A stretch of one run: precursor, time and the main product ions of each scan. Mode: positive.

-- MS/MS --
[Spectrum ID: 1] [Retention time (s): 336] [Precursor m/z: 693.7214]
M/Z  Int. [%]
693.7185  23
691.3370  3
578.5391  7
415.2656  5
414.2728  4
413.2611  4
382.4091  4
368.3446  4
354.3741  100
340.3565  7
312.3635  4
301.1409  3
185.0754  8
184.0727  55

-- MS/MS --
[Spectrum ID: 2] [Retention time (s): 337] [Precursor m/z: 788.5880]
M/Z  Int. [%]
730.5358  100
603.5222  43
602.5263  4
601.5208  4
184.0748  11

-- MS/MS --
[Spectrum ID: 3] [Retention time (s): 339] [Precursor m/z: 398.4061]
M/Z  Int. [%]
381.3929  11
381.3571  33
380.4177  33
353.2776  32
340.3627  21
340.3458  10
338.3515  63
310.3373  100
119.0342  12
59.0755  13
59.0630  73
57.0739  4

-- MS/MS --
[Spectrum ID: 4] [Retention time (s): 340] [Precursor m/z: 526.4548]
M/Z  Int. [%]
509.4479  40
509.3369  9
491.3987  79
468.4268  17
468.4135  41
468.4012  100
453.4008  17
359.2050  7
298.3470  41
59.0649  21

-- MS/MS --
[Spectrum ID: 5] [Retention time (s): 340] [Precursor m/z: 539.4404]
M/Z  Int. [%]
539.4430  100
522.4293  7
522.4005  7
522.1454  7
521.5531  7
298.3518  2
261.1092  2
105.0372  3
88.1168  4
88.1095  5
59.0641  22

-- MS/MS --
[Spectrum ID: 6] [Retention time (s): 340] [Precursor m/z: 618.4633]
M/Z  Int. [%]
618.4653  100
616.4905  1
562.4020  11
88.1136  16

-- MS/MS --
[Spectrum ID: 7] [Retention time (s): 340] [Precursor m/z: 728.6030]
M/Z  Int. [%]
728.5946  93
710.5887  100
669.4454  5
566.5258  5
548.5420  34
530.5561  3
530.5249  7
338.3742  9
264.2688  30
252.2671  3
184.0760  7

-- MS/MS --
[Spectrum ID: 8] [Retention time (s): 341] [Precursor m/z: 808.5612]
M/Z  Int. [%]
808.5682  100
728.6021  9
710.5920  29
666.4317  1
650.4382  4
649.4615  2
623.5063  3
621.4326  2
548.5399  8
537.3367  2
530.5284  3
264.2684  4
222.0892  1
184.0727  10

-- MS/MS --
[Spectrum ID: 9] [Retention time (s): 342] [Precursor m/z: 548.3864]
M/Z  Int. [%]
548.3922  6
531.4136  9
490.4312  12
490.4112  5
475.2938  100
472.4123  14
419.2353  23
363.1731  16
307.1033  3
251.0429  5

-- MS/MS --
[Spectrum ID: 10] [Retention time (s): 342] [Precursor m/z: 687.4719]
M/Z  Int. [%]
409.3204  46
408.4543  40
408.3146  23
392.2887  81
391.2905  93
391.2780  25
371.1104  22
298.3451  72
280.1645  14
279.1609  100
206.0912  18
150.0266  14
149.0229  42
59.0677  13

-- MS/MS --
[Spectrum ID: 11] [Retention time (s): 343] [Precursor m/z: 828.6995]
M/Z  Int. [%]
828.6996  74
298.3464  100

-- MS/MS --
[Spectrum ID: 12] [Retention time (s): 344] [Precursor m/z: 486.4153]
M/Z  Int. [%]
486.4190  100
469.3885  88
353.3054  32
253.2902  33
199.0955  8
197.2252  4
183.2126  4
127.1473  3
113.1349  3
101.0246  4
99.1180  4
85.1034  3
71.0869  5
57.0729  3

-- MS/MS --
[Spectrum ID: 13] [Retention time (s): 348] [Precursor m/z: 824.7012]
M/Z  Int. [%]
824.7132  58
737.4584  3
726.5753  6
639.5680  7
639.5330  31
577.5251  6
298.3468  100

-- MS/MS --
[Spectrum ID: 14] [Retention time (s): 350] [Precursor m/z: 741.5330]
M/Z  Int. [%]
741.5309  100
724.5027  1
682.4564  19
626.5318  1
626.5079  1
600.4974  7
599.4873  2
598.4918  2
558.4705  1
552.5035  13
551.5095  2
503.2883  1
444.2184  2
184.0718  1

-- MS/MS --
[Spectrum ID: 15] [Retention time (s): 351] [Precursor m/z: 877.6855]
M/Z  Int. [%]
877.6800  100
860.5998  4
819.5729  9
790.4666  3
762.6436  7
762.6066  4
703.5745  82
600.5540  4
298.3495  3
184.0732  20

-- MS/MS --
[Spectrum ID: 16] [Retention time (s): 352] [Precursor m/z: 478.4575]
M/Z  Int. [%]
478.4599  100
461.4353  43
461.3675  3
460.4536  9
443.4312  6
425.4156  3
298.3485  4
95.0852  1
88.1141  23

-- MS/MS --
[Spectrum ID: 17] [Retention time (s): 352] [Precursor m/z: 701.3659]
M/Z  Int. [%]
701.3574  6
575.5378  14
575.5039  100
340.3045  5
299.3611  4
299.3448  5
184.0748  22

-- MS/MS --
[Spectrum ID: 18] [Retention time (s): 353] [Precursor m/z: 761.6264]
M/Z  Int. [%]
703.5732  100
576.5049  3
184.0731  17

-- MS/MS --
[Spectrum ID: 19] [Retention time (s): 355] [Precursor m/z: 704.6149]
M/Z  Int. [%]
686.5660  4
185.0771  22
184.0741  100

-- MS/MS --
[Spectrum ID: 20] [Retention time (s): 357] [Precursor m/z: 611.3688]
M/Z  Int. [%]
611.3654  100
555.3525  3
555.2997  35
499.2396  54
443.1769  19
387.1149  8

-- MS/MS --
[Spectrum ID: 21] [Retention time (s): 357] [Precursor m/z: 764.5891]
M/Z  Int. [%]
706.5380  100
623.5035  68
579.5255  9
337.2746  6
184.0739  14

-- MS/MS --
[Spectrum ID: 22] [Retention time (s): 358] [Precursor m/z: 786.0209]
M/Z  Int. [%]
706.5594  5
706.5240  9
698.4947  5
645.4904  12
603.5280  7
603.5103  5
601.5181  100
600.5031  5
578.5394  5
262.0501  7
207.9986  8
186.0802  8
185.0759  17
184.0738  41

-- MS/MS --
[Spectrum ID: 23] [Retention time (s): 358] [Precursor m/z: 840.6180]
M/Z  Int. [%]
823.5540  4
782.5671  83
699.5242  21
698.5189  3
655.5544  100
654.5541  19
653.5488  15
651.5354  23
184.0732  10

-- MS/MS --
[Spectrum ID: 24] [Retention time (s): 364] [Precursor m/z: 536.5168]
M/Z  Int. [%]
536.5163  100
501.4664  8
475.8078  2
411.4246  7
364.1833  8
266.1690  4
88.1120  1
59.0627  14

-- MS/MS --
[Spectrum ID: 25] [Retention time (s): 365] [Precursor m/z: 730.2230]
M/Z  Int. [%]
705.5658  5
185.0787  9
184.0731  100
125.0019  4

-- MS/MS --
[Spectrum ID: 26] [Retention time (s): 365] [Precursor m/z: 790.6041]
M/Z  Int. [%]
732.5524  100
649.5179  4
605.5405  32
604.5358  7
603.5365  4
184.0732  12

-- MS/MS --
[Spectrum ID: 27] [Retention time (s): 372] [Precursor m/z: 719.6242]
M/Z  Int. [%]
701.5908  5
186.0777  13
185.0763  32
184.0736  100

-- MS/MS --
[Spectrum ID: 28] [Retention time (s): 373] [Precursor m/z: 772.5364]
M/Z  Int. [%]
772.5295  100
758.5695  1
754.5170  1
631.5068  8
587.5361  2
508.2823  2
434.2611  1
388.2605  14
385.2733  27
339.2895  18
336.2881  3
290.2884  1

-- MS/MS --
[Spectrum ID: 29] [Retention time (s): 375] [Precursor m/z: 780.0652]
M/Z  Int. [%]
778.0547  11
760.5782  44
760.5416  10
759.5856  43
759.5592  51
758.5803  27
758.5541  37
721.5404  18
721.4745  100
597.4845  60
575.5035  11
185.0752  6
184.0726  36
146.9847  6

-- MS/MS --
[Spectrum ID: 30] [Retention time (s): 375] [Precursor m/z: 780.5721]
M/Z  Int. [%]
778.0634  4
721.4771  100
597.4830  73
575.5008  17
146.9821  9

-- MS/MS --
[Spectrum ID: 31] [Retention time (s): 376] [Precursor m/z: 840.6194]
M/Z  Int. [%]
782.5667  33
699.5330  100
655.5632  9
184.0726  3

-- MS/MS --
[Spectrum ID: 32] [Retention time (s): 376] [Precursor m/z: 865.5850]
M/Z  Int. [%]
865.5859  100
807.5673  78
806.5753  4
782.5709  13
765.6325  7
764.5554  5
764.5134  3
680.5671  55
679.5605  8
605.5447  99
184.0740  8

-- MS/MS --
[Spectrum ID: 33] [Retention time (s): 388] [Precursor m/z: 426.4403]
M/Z  Int. [%]
426.4391  100
409.4359  6
408.4498  8
408.4013  4
368.3884  31
340.3897  3
338.3810  11
285.2456  12
59.0646  25

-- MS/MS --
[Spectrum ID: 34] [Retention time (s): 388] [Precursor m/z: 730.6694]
M/Z  Int. [%]
730.6725  28
340.3939  100
184.0740  5

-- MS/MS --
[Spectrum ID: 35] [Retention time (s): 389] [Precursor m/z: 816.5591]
M/Z  Int. [%]
816.5663  100
758.5703  6
675.5336  59
631.5652  47
184.0739  4

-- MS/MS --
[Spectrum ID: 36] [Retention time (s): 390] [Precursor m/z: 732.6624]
M/Z  Int. [%]
730.2732  7
714.5996  13
185.0764  38
184.0736  100
125.0007  6

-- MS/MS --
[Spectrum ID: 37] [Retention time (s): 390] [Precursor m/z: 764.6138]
M/Z  Int. [%]
764.6151  29
623.5047  33
579.5341  100
184.0737  5

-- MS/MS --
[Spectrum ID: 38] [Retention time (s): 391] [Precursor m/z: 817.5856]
M/Z  Int. [%]
817.5753  100
759.5751  4
734.5704  3
676.5330  28
675.5400  2
632.5676  50
631.5661  5
184.0729  4

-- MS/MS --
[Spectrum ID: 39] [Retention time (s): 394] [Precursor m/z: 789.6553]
M/Z  Int. [%]
731.6124  18
605.5480  24
604.5363  100
603.5321  11
184.0723  5

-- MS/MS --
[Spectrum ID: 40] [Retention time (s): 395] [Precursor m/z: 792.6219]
M/Z  Int. [%]
734.5671  100
651.5333  32
607.5560  42
606.5513  8
605.5500  5
184.0732  30

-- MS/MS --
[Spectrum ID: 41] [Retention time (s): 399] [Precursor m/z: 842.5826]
M/Z  Int. [%]
842.5740  100
701.5460  53
657.5778  63
656.5682  2

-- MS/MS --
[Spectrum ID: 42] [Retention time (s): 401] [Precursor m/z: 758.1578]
M/Z  Int. [%]
755.6127  3
185.0776  5
184.0725  100

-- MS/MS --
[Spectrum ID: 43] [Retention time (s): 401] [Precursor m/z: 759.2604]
M/Z  Int. [%]
757.5346  4
756.5571  8
741.6152  3
735.5624  14
734.5710  3
734.5366  10
605.5491  13
339.2894  3
186.0786  4
185.0774  14
184.0727  100

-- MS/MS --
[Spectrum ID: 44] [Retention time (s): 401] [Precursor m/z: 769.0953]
M/Z  Int. [%]
760.5795  100
628.5358  15
627.5335  27
184.0731  15

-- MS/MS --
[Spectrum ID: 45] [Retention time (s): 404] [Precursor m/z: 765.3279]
M/Z  Int. [%]
763.6208  7
762.5908  5
760.5751  4
748.5850  5
667.4671  5
624.5057  30
610.5055  5
580.5360  100
579.5324  23
187.0797  8
186.0768  29
185.0771  26
184.0726  61
124.9965  4

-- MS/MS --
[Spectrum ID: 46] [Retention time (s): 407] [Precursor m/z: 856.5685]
M/Z  Int. [%]
838.6946  5
834.6030  16
798.6022  8
798.5750  9
797.5147  100
769.5452  11
673.5131  98
671.5924  65
651.5257  10
628.5472  10

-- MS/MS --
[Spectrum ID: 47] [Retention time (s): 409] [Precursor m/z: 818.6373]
M/Z  Int. [%]
760.5859  100
677.5497  9
633.5781  3
184.0737  12

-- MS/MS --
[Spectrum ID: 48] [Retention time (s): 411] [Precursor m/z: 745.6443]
M/Z  Int. [%]
604.5382  100
603.5328  8
184.0736  47

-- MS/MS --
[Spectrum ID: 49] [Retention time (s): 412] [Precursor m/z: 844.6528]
M/Z  Int. [%]
844.6445  27
786.5989  100
703.5599  12
184.0727  11

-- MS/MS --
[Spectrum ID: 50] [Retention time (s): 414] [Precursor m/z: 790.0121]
M/Z  Int. [%]
772.6298  6
627.6387  4
610.5795  7
605.5494  98
604.5325  8
187.0824  4
186.0779  28
185.0760  35
184.0728  100
124.9992  4

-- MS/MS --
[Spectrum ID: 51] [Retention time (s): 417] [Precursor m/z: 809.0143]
M/Z  Int. [%]
809.0038  4
791.6387  19
790.6679  6
750.5817  5
750.5464  15
749.5092  100
721.6100  4
721.5853  6
720.6037  5
625.5147  76
603.5290  20
184.0727  74
146.9817  10

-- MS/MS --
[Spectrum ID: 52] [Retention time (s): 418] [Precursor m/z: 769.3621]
M/Z  Int. [%]
628.5351  100
627.5323  18
342.3084  7
341.3035  8

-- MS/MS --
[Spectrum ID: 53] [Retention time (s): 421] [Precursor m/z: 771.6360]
M/Z  Int. [%]
630.5504  100
629.5431  14
628.5358  7
184.0722  15

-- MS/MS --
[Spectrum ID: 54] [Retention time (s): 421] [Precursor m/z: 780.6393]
M/Z  Int. [%]
762.6689  13
762.6191  100
762.5881  29
722.6073  14
722.5822  35
721.5719  31
639.5489  16
607.5781  12
605.5579  21
600.5706  85
582.5508  22
264.2694  53
262.2551  16
184.0718  26

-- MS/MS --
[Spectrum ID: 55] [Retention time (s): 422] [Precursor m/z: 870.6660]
M/Z  Int. [%]
812.6143  68
685.6104  100
184.0724  7

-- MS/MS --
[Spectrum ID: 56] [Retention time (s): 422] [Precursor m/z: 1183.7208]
M/Z  Int. [%]
1183.7180  100
1178.0594  6
1173.7638  8
1139.6903  6
1124.2166  9
1121.0260  20
1120.6952  41
1087.6748  10
1050.6921  7
993.6416  5
937.6029  10
937.1091  7
713.3952  5
289.1516  8

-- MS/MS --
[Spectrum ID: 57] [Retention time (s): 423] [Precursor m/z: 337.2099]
M/Z  Int. [%]
279.1005  10
279.0876  3
256.9622  6
95.0823  6
59.0642  100

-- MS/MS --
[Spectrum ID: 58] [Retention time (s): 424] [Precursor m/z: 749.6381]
M/Z  Int. [%]
732.5679  3
570.5170  28
569.5132  7
552.5057  100
551.5032  21
314.2768  50
313.2739  59
186.0768  12
185.0763  17
184.0728  47

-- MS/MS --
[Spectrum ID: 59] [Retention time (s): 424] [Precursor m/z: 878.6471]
M/Z  Int. [%]
878.6573  8
820.6166  100
798.6849  6
798.6608  14
796.5914  7
796.5278  4
780.6693  93
747.6098  19
746.5946  4
618.6432  5
618.6083  15
600.6010  4
264.2639  12
184.0726  14

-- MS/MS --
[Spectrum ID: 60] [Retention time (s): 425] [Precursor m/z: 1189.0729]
M/Z  Int. [%]
1184.0507  9
1183.7197  100
1183.3848  94
1177.7209  8
1173.7471  15
1139.3953  8
1120.6895  43
1120.3525  38
1087.6876  11
1050.2069  8
993.6472  14
937.1097  12
637.4771  9
289.1532  10

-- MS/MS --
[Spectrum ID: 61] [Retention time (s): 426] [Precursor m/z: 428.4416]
M/Z  Int. [%]
300.3232  100
296.3229  17
185.1167  4

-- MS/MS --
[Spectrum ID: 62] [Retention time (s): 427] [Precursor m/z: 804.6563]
M/Z  Int. [%]
804.6510  26
746.6056  100
703.5478  7
184.0737  13

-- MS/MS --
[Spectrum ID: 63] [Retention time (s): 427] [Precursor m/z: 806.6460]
M/Z  Int. [%]
806.6398  60
788.6353  100
748.6418  7
748.6042  13
665.5472  61
644.5935  7
626.5890  30
621.5724  4
608.5715  12
264.2698  10
262.2527  13
184.0742  10

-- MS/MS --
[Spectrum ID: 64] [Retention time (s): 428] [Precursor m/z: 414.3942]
M/Z  Int. [%]
414.3951  49
396.4478  27
338.3776  100
58.0715  5

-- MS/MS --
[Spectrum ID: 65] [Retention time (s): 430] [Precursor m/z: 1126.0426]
M/Z  Int. [%]
1126.0356  98
702.5464  14
574.5147  100

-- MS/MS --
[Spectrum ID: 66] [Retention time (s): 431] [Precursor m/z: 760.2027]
M/Z  Int. [%]
185.0761  4
184.0735  100

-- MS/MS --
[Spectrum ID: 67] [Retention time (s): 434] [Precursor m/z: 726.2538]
M/Z  Int. [%]
587.5410  22
390.2780  48
388.2651  77
339.2909  100
337.2715  28
335.2604  39

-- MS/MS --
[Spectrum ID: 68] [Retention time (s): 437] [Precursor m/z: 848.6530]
M/Z  Int. [%]
790.6223  100
789.6154  14
184.0736  10

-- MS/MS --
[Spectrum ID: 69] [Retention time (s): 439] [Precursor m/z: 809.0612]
M/Z  Int. [%]
790.6457  67
749.5526  33
646.6070  89
629.5869  47
628.6042  100
628.5711  24
627.5864  30
626.6049  14
605.5731  7
580.5459  13
265.2730  65
264.2719  91
252.2688  9
184.0728  46

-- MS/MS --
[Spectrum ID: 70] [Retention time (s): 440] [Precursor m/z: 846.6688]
M/Z  Int. [%]
846.6620  31
788.6153  100
184.0730  11

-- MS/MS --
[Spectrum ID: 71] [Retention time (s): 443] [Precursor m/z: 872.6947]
M/Z  Int. [%]
814.6318  91
687.6274  100
184.0739  8

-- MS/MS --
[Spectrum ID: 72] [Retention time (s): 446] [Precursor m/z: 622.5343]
M/Z  Int. [%]
622.5352  94
605.5104  41
604.5997  7
604.5731  7
587.5018  100
339.3074  5
339.2949  6
337.2754  66
325.2727  55
323.2669  14
263.2323  4

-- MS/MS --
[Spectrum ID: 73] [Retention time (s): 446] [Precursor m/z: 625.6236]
M/Z  Int. [%]
608.5641  8
607.6629  4
607.5767  100
589.5732  47
577.6042  4
566.5557  7
549.5477  24
548.5303  22
265.2692  15
264.2653  24
253.2724  9
252.2622  12
60.0659  6
59.0627  62

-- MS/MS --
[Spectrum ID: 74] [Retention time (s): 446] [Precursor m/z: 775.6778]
M/Z  Int. [%]
773.1843  6
757.6230  6
717.5499  5
634.5726  39
633.5750  8
613.5925  88
612.5931  22
595.5819  54
594.5771  9
339.2926  6
186.0790  8
185.0761  24
184.0728  100
59.0630  8

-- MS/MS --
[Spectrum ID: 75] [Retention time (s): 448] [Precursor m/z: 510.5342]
M/Z  Int. [%]
510.5344  100
493.5231  13
493.4875  7
493.4577  4
492.5520  4
492.5026  7
492.4737  4
452.4857  61
452.4459  4
340.3619  20
123.1157  2
59.0723  2
59.0636  7

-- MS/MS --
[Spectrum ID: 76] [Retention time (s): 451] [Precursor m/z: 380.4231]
M/Z  Int. [%]
380.4230  100
284.3306  6
279.1600  8
256.3144  2
251.0483  6
205.0871  3
149.0321  3
149.0219  10
102.1294  54
60.0853  2

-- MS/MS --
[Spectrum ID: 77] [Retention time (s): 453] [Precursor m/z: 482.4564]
M/Z  Int. [%]
482.4530  100
370.3271  26
341.2977  14
340.3035  2
339.2901  3
324.3322  1
324.3190  3
283.1765  1
282.3268  4
146.0777  3

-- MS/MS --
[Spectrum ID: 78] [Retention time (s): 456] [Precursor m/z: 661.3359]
M/Z  Int. [%]
644.5303  65
643.5378  6
626.5198  37
362.2755  18
361.2730  18
340.2927  84
339.2885  100
314.2769  6
313.2726  7
288.2410  13
287.2355  14
270.2307  10
269.2253  8
203.1806  6

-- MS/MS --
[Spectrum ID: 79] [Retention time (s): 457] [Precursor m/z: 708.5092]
M/Z  Int. [%]
708.5093  100
663.4521  55
607.3888  24
551.3298  16
495.2653  13
439.2063  2

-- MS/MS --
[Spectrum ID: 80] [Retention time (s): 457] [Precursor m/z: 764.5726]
M/Z  Int. [%]
764.5703  100
663.4528  52
607.3888  18
551.3282  10
495.2632  7
184.0735  2
102.1289  22

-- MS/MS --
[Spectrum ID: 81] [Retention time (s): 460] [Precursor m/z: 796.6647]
M/Z  Int. [%]
796.6581  100
778.6520  90
737.5435  4
655.5579  12
634.6243  5
616.6025  41
598.5945  10
264.2709  16
184.0757  3

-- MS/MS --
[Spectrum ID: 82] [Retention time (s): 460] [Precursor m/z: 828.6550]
M/Z  Int. [%]
810.6700  100
809.6567  3
768.5202  25
666.6372  34
648.6219  40
647.6237  8
646.6121  3
630.6086  21
629.6046  6
628.5962  3
265.2710  5
264.2697  6
184.0736  4

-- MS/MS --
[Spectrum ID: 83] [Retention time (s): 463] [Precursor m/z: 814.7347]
M/Z  Int. [%]
812.0828  9
796.6760  19
185.0764  38
184.0734  100
125.0006  7

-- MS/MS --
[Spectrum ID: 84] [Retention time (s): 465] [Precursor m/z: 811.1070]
M/Z  Int. [%]
792.6495  13
751.5760  83
649.6425  8
648.6213  73
632.6116  6
630.6138  100
629.6013  15
627.5913  50
626.5768  9
618.6119  14
266.2769  10
265.2738  25
264.2686  23
184.0744  12

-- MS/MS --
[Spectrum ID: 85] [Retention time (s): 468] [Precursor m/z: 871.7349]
M/Z  Int. [%]
871.7385  20
813.6826  100
686.6116  4
184.0725  14

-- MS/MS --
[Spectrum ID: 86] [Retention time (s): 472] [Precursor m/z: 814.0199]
M/Z  Int. [%]
795.6783  46
633.6266  12
632.6230  5
631.6174  4
615.6151  4
265.2711  5
264.2690  4
184.0735  100
125.0002  4

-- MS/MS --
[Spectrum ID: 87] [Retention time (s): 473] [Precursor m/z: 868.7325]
M/Z  Int. [%]
868.7316  100
810.6807  9
792.6691  28
648.6299  2
630.6159  12
612.6022  3
264.2685  3
59.0636  3

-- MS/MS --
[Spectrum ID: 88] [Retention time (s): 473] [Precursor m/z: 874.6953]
M/Z  Int. [%]
816.6455  26
689.6407  100

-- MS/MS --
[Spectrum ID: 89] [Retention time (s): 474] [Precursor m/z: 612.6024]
M/Z  Int. [%]
595.5269  11
577.5185  100
339.2889  65
313.2737  60
264.2685  5

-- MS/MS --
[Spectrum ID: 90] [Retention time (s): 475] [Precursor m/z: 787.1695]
M/Z  Int. [%]
785.1688  5
769.6631  26
768.6608  61
624.6243  4
607.6360  5
606.6053  18
605.5879  4
589.6008  4
588.5924  6
265.2709  11
264.2667  14
184.0726  100

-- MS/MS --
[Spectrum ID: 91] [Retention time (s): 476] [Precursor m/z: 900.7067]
M/Z  Int. [%]
900.6938  56
842.6616  100
715.6573  18
184.0734  8

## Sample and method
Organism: Mus musculus
Strain: C57BL/6
Time: 16 weeks of age
Material: dorsal root ganglia
Treatment: high-fat diet
Study: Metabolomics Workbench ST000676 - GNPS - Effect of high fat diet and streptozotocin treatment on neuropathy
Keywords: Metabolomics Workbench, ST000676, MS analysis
